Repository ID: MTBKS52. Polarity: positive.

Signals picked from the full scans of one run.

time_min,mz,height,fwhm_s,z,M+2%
4.55,612.168,1.3e1,5,-,-
4.56,100.009,4.1e0,6,-,-
4.57,182.980,1.5e1,5,-,-
4.57,149.950,5.2e0,8,-,-
4.58,158.005,2.2e1,7,-,-
4.58,112.019,1.6e1,8,-,-
4.58,111.985,1.6e1,6,-,-
4.58,110.018,1.3e1,13,-,-
4.60,171.992,1.6e1,8,-,-
4.61,141.963,3.3e1,7,-,-
4.62,461.770,2.3e1,3,-,-
4.62,607.172,1.8e1,7,-,-
4.63,111.524,5.1e0,5,-,-
4.63,567.196,3.0e0,4,-,-
4.65,577.164,4.1e1,5,-,-
4.65,543.181,3.6e1,3,-,-
4.65,110.022,1.2e1,5,-,-
4.66,609.174,4.2e1,3,-,-
4.68,140.998,7.9e0,5,-,-
4.68,112.958,1.2e1,6,-,-
4.68,115.969,9.1e0,4,-,-
4.69,145.933,1.1e1,6,-,-
4.70,110.018,1.4e1,10,-,-
4.71,557.168,1.9e1,4,-,-
4.72,158.001,1.9e1,8,-,-
4.72,316.051,1.1e1,6,-,-
4.72,448.095,1.0e1,3,-,-
4.72,154.996,6.3e0,4,-,-
4.72,149.025,5.1e0,6,-,-
4.73,451.132,2.1e1,4,-,-
4.74,655.191,3.7e1,4,-,-
4.74,149.025,5.1e0,6,-,-
4.74,113.017,5.1e0,3,-,-
4.78,143.037,6.1e0,4,-,-
4.79,158.005,1.9e1,5,-,-
4.79,114.977,1.5e1,5,-,-
4.79,115.968,1.5e1,4,-,-
4.79,102.014,7.1e0,4,-,-
4.81,596.181,2.3e1,4,-,-
4.81,111.984,1.5e1,6,-,-
4.81,130.008,1.2e1,6,-,-
4.82,758.364,3.4e1,5,3,-
4.82,463.131,1.4e1,2,-,-
4.82,112.963,1.0e1,6,-,-
4.84,856.134,2.9e1,3,-,-
4.84,833.202,2.5e1,4,-,-
4.84,828.174,2.2e1,3,-,-
4.84,429.071,2.0e1,2,-,-
4.84,857.153,1.5e1,4,-,-
4.84,963.296,5.1e0,5,-,-
4.85,147.047,3.9e1,4,-,-
4.85,678.085,3.1e1,3,-,-
4.85,679.092,3.0e1,4,-,-
4.85,849.218,1.0e1,4,-,-
4.85,800.192,3.9e1,3,-,-
4.85,1542.431,3.5e1,3,-,-
4.85,428.077,2.6e1,4,-,-
4.85,815.202,1.9e1,4,-,-
4.85,1624.338,1.7e1,3,-,-
4.85,740.139,8.1e0,4,-,-
4.86,797.666,3.9e1,4,2,-
4.86,813.187,2.5e1,4,-,-
4.86,1256.209,9.6e0,3,-,-
4.87,839.650,1.1e1,3,-,-
4.87,140.988,4.1e0,4,-,-
4.88,413.069,4.1e1,5,-,-
4.88,827.131,3.3e1,4,-,-
4.88,405.074,1.2e1,4,-,-
4.88,705.084,8.1e0,3,-,-
4.89,177.057,3.8e1,4,-,-
4.89,770.495,2.3e1,4,-,-
4.90,171.990,1.2e1,3,-,-
4.90,625.179,2.9e1,5,-,-
4.90,115.965,1.5e1,8,-,-
4.90,611.187,5.1e0,6,-,-
4.91,569.169,7.1e0,3,-,-
4.91,465.218,6.2e0,4,-,-
4.92,111.988,1.4e1,4,-,-
4.92,321.059,1.1e1,3,-,-
4.92,130.011,9.1e0,4,-,-
4.92,111.518,5.9e0,4,-,-
4.95,175.148,2.8e1,3,-,-
4.96,581.144,2.3e1,3,-,-
4.96,117.934,9.1e0,6,-,-
4.97,169.983,1.2e1,5,-,-
4.97,177.054,1.1e1,5,-,-
4.97,325.105,7.1e0,6,-,-
4.97,117.965,5.2e0,6,-,-
4.99,236.946,7.1e0,5,-,-
5.01,110.020,1.2e1,4,-,-
5.01,596.162,1.9e1,6,-,-
5.02,111.018,4.0e1,7,-,-
5.03,209.157,3.3e1,3,-,-
5.03,112.961,1.1e1,9,-,-
5.03,117.936,1.1e1,6,-,-
5.03,693.143,6.1e0,6,-,-
5.04,100.508,1.4e1,8,-,-
5.04,565.144,1.3e1,3,-,-
5.05,158.002,1.8e1,4,-,-
5.06,659.303,8.1e0,4,-,-
5.08,630.053,5.1e0,4,-,-
5.09,347.078,4.1e1,3,-,-
5.09,579.168,3.5e1,3,-,-
5.12,186.957,3.9e1,3,-,-
5.12,163.061,9.8e0,3,-,-
5.12,351.070,1.5e1,4,-,-
5.14,569.189,2.4e1,3,-,-
5.14,770.174,5.1e0,4,-,-
5.15,393.202,2.9e1,3,-,-
5.15,469.125,7.7e0,2,-,-
5.16,838.406,1.0e1,3,-,-
5.17,640.211,1.9e1,2,-,-
5.17,100.504,1.5e1,4,-,-
5.17,139.986,7.1e0,10,-,-
5.18,594.273,3.4e1,4,-,-
5.18,145.930,1.1e1,5,-,-
5.18,114.072,4.1e0,4,-,-
5.18,184.989,1.4e1,7,-,-
5.19,433.112,3.7e1,5,-,-
5.19,297.215,9.2e0,4,-,-
5.21,100.510,1.2e1,6,-,-
5.21,112.955,1.0e1,4,-,-
5.22,112.015,2.3e1,10,-,-
5.22,129.954,5.1e0,3,-,-
5.23,111.988,1.5e1,9,-,-
5.23,112.019,2.1e1,12,-,-
5.23,743.239,1.2e1,5,-,-
5.24,772.219,1.4e1,4,-,-
5.24,171.996,1.3e1,8,-,-
5.24,559.134,4.1e0,5,-,-
5.24,242.885,3.0e0,4,-,-
5.25,130.010,1.1e1,4,-,-
5.26,891.184,2.7e1,3,-,-
5.26,111.984,1.5e1,3,-,-
5.26,115.964,1.4e1,5,-,-
5.27,149.024,2.5e1,6,-,-
5.29,636.053,2.0e1,3,-,-
5.29,876.200,1.1e1,3,-,-
5.29,793.088,9.1e0,4,-,-
5.29,537.247,8.1e0,5,-,-
5.29,522.243,4.0e1,7,-,-
5.29,633.080,3.4e1,5,-,-
5.29,469.053,1.7e1,5,-,-
5.29,1284.738,1.5e1,3,-,-
5.29,498.523,5.1e0,4,-,-
5.30,330.068,1.8e1,3,-,-
5.34,845.225,2.0e1,6,-,-
5.34,158.006,1.6e1,8,-,-
5.34,145.936,1.5e1,7,-,-
5.34,139.990,9.1e0,4,-,-
5.34,639.192,8.1e0,4,-,-
5.36,112.517,5.1e0,6,-,-
5.37,130.011,1.2e1,4,-,-
5.39,836.295,1.5e1,4,-,-
5.40,835.276,3.3e1,2,-,-
5.40,112.015,2.5e1,4,-,-
5.40,111.989,1.6e1,4,-,-
5.41,520.241,2.8e1,4,-,-
5.42,140.954,4.3e0,4,-,-
5.43,141.963,3.6e1,7,-,-
5.43,110.018,2.0e1,18,-,-
5.46,159.965,1.5e1,5,-,-
5.46,116.974,3.0e0,3,-,-
5.47,117.964,6.1e0,12,-,-
5.47,137.974,5.1e0,4,-,-
5.48,171.996,1.6e1,5,-,-
5.49,112.019,1.8e1,5,-,-
5.51,186.957,4.1e1,4,-,-
5.51,141.962,3.6e1,2,-,-
5.51,331.080,3.1e1,4,-,-
5.51,746.190,3.3e1,5,-,-
5.52,755.254,4.1e1,5,-,-
5.52,780.168,3.8e0,3,-,-
5.53,714.206,2.8e1,4,-,-
5.53,492.113,9.1e0,5,-,-
5.53,785.200,4.1e0,5,-,-
5.54,717.216,1.4e1,5,-,-
5.54,113.020,4.1e0,5,-,-
5.55,112.015,2.3e1,6,-,-
5.56,801.218,4.3e1,5,1,-
5.56,715.190,3.5e1,3,-,-
5.56,127.042,8.1e0,2,-,-
5.56,835.261,3.0e1,6,-,-
5.58,111.982,1.6e1,9,-,-
5.58,145.929,1.3e1,7,-,-
5.58,130.012,1.1e1,4,-,-
5.61,111.519,8.1e0,7,-,-
5.63,169.973,1.3e1,5,-,-
5.63,595.169,5.1e0,5,-,-
5.65,563.275,2.0e1,4,-,-
5.65,114.972,1.5e1,22,-,-
5.65,209.080,1.1e1,5,-,-
5.65,100.010,5.2e0,6,-,-
5.67,158.005,1.7e1,8,-,-
5.67,171.142,4.1e0,5,-,-
5.68,102.013,1.3e1,6,-,-
5.68,182.992,1.2e1,3,-,-
5.69,112.015,2.5e1,3,-,-
5.69,741.191,2.3e1,5,-,-
5.70,129.948,5.1e0,5,-,-
5.72,236.945,1.0e1,5,-,-
5.72,130.010,1.0e1,5,-,-
5.74,115.963,1.5e1,5,-,-
5.74,149.952,1.1e1,5,-,-
5.75,117.937,1.0e1,10,-,-
5.76,112.017,2.2e1,8,-,-
5.76,100.509,1.3e1,13,-,-
5.77,213.151,3.8e1,3,-,-
5.77,169.978,1.8e1,4,-,-
5.78,236.172,8.1e0,6,-,-
5.78,236.937,7.0e0,4,-,-
5.78,111.520,1.1e1,5,-,-
5.79,110.020,2.3e1,13,-,-
5.79,666.221,9.1e0,5,-,-
5.80,171.994,1.6e1,4,-,-
5.80,493.141,1.1e1,5,-,-
5.80,110.522,5.1e0,4,-,-
5.81,141.958,3.8e1,6,-,-
5.82,139.987,1.7e1,3,-,-
5.83,569.127,6.1e0,4,-,-
5.83,130.008,6.1e0,4,-,-
5.84,227.026,2.7e1,4,-,-
5.84,719.221,2.5e1,5,-,-
5.84,126.962,5.1e0,6,-,-
5.86,755.262,1.0e1,5,-,-
5.86,1489.114,3.0e0,5,-,-
5.88,100.509,1.4e1,7,-,-
5.89,121.028,1.4e1,4,-,-
5.89,250.992,1.2e1,4,-,-
5.89,329.985,4.2e1,3,-,-
5.89,145.925,9.5e0,4,-,-
5.89,775.206,8.1e0,6,-,-
5.92,171.992,1.5e1,4,-,-
5.93,689.201,2.5e1,5,-,-
5.94,169.974,1.8e1,7,-,-
5.94,1708.551,8.1e0,4,-,-
5.94,139.985,7.1e0,4,-,-
5.95,158.005,2.4e1,9,-,-
5.98,1707.898,9.9e0,5,-,-
5.99,143.960,1.3e1,4,-,-
6.00,258.884,9.6e0,4,-,-
6.01,159.964,1.5e1,6,-,-
6.01,241.893,1.2e1,5,-,-
6.01,149.951,1.0e1,3,-,-
6.01,113.013,5.1e0,8,-,-
6.02,111.984,1.9e1,9,-,-
6.03,112.016,2.9e1,13,-,-
6.03,171.993,1.4e1,11,-,-
6.05,182.982,1.4e1,6,-,-
6.05,156.967,1.1e1,5,-,-
6.05,1465.789,3.0e0,4,-,-
6.06,142.955,4.5e0,4,-,-
6.06,1285.223,4.1e0,4,-,-
6.07,169.980,1.5e1,6,-,-
6.07,112.957,1.1e1,8,-,-
6.07,557.141,7.1e0,6,-,-
6.09,761.199,1.8e1,2,-,-
6.09,114.967,1.3e1,10,-,-
6.10,671.198,2.2e1,3,-,-
6.10,331.074,1.7e1,5,-,-
6.10,145.932,1.5e1,5,-,-
6.11,331.083,1.9e1,5,-,-
6.11,184.980,9.1e0,6,-,-
6.11,137.964,5.1e0,4,-,-
6.12,159.968,1.6e1,4,-,-
6.13,690.213,3.9e1,5,-,-
6.13,158.006,1.6e1,7,-,-
6.14,154.991,1.4e1,4,-,-
6.15,143.953,1.1e1,4,-,-
6.16,156.966,1.3e1,6,-,-
6.16,111.518,1.1e1,4,-,-
6.16,102.012,1.1e1,6,-,-
6.17,115.969,1.4e1,3,-,-
6.19,111.982,2.3e1,7,-,-
6.19,125.965,5.1e0,5,-,-
6.21,100.509,1.7e1,7,-,-
6.21,117.964,7.2e0,8,-,-
6.23,110.020,1.5e1,5,-,-
6.23,112.962,1.3e1,3,-,-
6.23,199.985,7.1e0,4,-,-
6.23,1048.461,6.1e0,5,-,-
6.26,316.161,1.9e1,4,-,-
6.26,139.998,1.1e1,6,-,-
6.27,111.521,1.1e1,9,-,-
6.28,145.934,1.4e1,4,-,-
6.28,147.963,3.0e0,5,-,-
6.30,431.130,2.6e1,3,-,-
6.31,481.315,3.7e1,5,-,-
6.31,102.010,6.1e0,4,-,-
6.32,171.995,2.1e1,4,-,-
6.33,613.169,2.2e1,3,-,-
6.33,176.978,6.1e0,4,-,-
6.33,100.010,5.1e0,4,-,-
6.33,126.959,5.1e0,4,-,-
6.33,112.519,5.1e0,6,-,-
6.33,121.962,4.1e0,5,-,-
6.36,110.018,2.2e1,12,-,-
6.36,182.966,1.2e1,4,-,-
6.37,877.368,3.0e0,4,-,-
6.38,112.959,1.3e1,6,-,-
6.38,255.213,2.4e1,3,-,-
6.38,555.144,9.1e0,4,-,-
6.39,798.270,3.9e1,3,-,-
6.39,177.057,3.3e1,5,-,-
6.39,213.882,3.0e0,5,-,-
6.40,824.307,2.8e1,4,-,-
6.40,418.083,2.0e1,4,-,-
6.40,281.230,1.8e1,4,-,-
6.40,417.580,1.2e1,4,-,-
6.40,834.200,1.1e1,3,-,-
6.41,779.228,2.8e1,4,-,-
6.41,409.091,1.4e1,3,-,-
6.41,149.952,7.7e0,6,-,-
6.42,875.185,1.7e1,5,-,-
6.42,143.962,1.4e1,4,-,-
6.43,159.117,7.1e0,4,-,-
6.44,113.017,5.9e0,10,-,-
6.44,195.134,1.0e1,6,-,-
6.46,166.092,1.6e1,4,-,-
6.46,258.887,1.0e1,6,-,-
6.47,419.102,3.0e1,5,-,-
6.47,102.092,3.0e0,6,-,-
6.49,158.004,1.8e1,13,-,-
6.49,143.044,3.0e0,4,-,-
6.50,140.962,6.5e0,9,-,-
6.50,112.521,6.1e0,5,-,-
6.51,111.981,2.6e1,11,-,-
6.51,159.968,1.6e1,5,-,-
6.52,140.991,8.1e0,4,-,-
6.53,114.974,1.5e1,8,-,-
6.54,156.970,1.4e1,5,-,-
6.54,114.075,5.1e0,4,-,-
6.55,110.021,1.8e1,4,-,-
6.55,126.959,1.7e1,6,-,-
6.55,139.989,1.7e1,12,-,-
6.55,117.941,5.3e0,4,-,-
6.57,111.986,2.4e1,3,-,-
6.57,111.516,9.6e0,8,-,-
6.59,800.289,3.0e1,6,-,-
6.60,159.964,1.5e1,6,-,-
6.60,165.989,4.1e0,5,-,-
6.60,549.308,4.2e1,5,-,-
6.60,112.015,3.2e1,9,-,-
6.60,127.970,5.1e0,5,-,-
6.61,764.417,1.0e1,5,-,-
6.61,531.304,9.1e0,6,-,-
6.62,111.982,2.3e1,4,-,-
6.62,112.959,1.4e1,16,-,-
6.62,141.000,5.1e0,7,-,-
6.63,117.963,9.1e0,4,-,-
6.64,127.970,5.1e0,5,-,-
6.65,171.992,2.0e1,4,-,-
6.65,154.989,1.9e1,3,-,-
6.66,165.977,5.1e0,3,-,-
6.66,113.013,4.1e0,4,-,-
6.66,110.020,2.4e1,4,-,-
6.67,169.977,1.7e1,2,-,-
6.67,145.929,1.7e1,3,-,-
6.67,159.959,1.3e1,4,-,-
6.67,117.939,1.1e1,4,-,-
6.67,160.967,5.1e0,3,-,-
6.68,116.981,5.1e0,4,-,-
6.69,100.014,4.1e0,6,-,-
6.69,147.930,3.0e0,4,-,-
6.70,1310.407,3.0e0,4,-,-
6.71,100.508,1.7e1,14,-,-
6.71,140.990,6.1e0,4,-,-
6.71,142.999,3.0e0,5,-,-
6.72,114.972,1.5e1,13,-,-
6.73,129.961,4.1e0,3,-,-
6.74,130.006,1.1e1,6,-,-
6.76,110.018,2.4e1,20,-,-
6.76,139.992,1.5e1,4,-,-
6.76,112.961,1.5e1,8,-,-
6.76,896.237,4.1e0,3,-,-
6.77,102.031,8.1e0,3,-,-
6.77,100.014,5.1e0,3,-,-
6.79,140.990,6.1e0,4,-,-
6.80,112.017,3.4e1,26,-,-
6.80,925.272,1.1e1,5,-,-
6.80,149.945,5.1e0,5,-,-
6.81,145.934,2.0e1,5,-,-
6.82,241.882,1.5e1,8,-,-
6.82,262.859,5.1e0,3,-,-
6.82,253.913,3.0e0,5,-,-
6.82,149.957,6.1e0,5,-,-
6.84,154.993,1.7e1,6,-,-
6.85,236.944,7.2e0,5,-,-
6.85,102.034,6.1e0,3,-,-
6.87,158.002,1.8e1,7,-,-
6.87,151.951,3.0e0,4,-,-
6.88,111.522,1.0e1,4,-,-
6.89,102.013,1.0e1,3,-,-
6.89,282.905,4.1e0,5,-,-
6.90,111.982,2.2e1,8,-,-
6.90,114.967,1.1e1,6,-,-
6.90,140.992,6.8e0,5,-,-
6.90,102.503,5.1e0,2,-,-
6.91,114.974,1.3e1,6,-,-
6.91,156.993,6.1e0,3,-,-
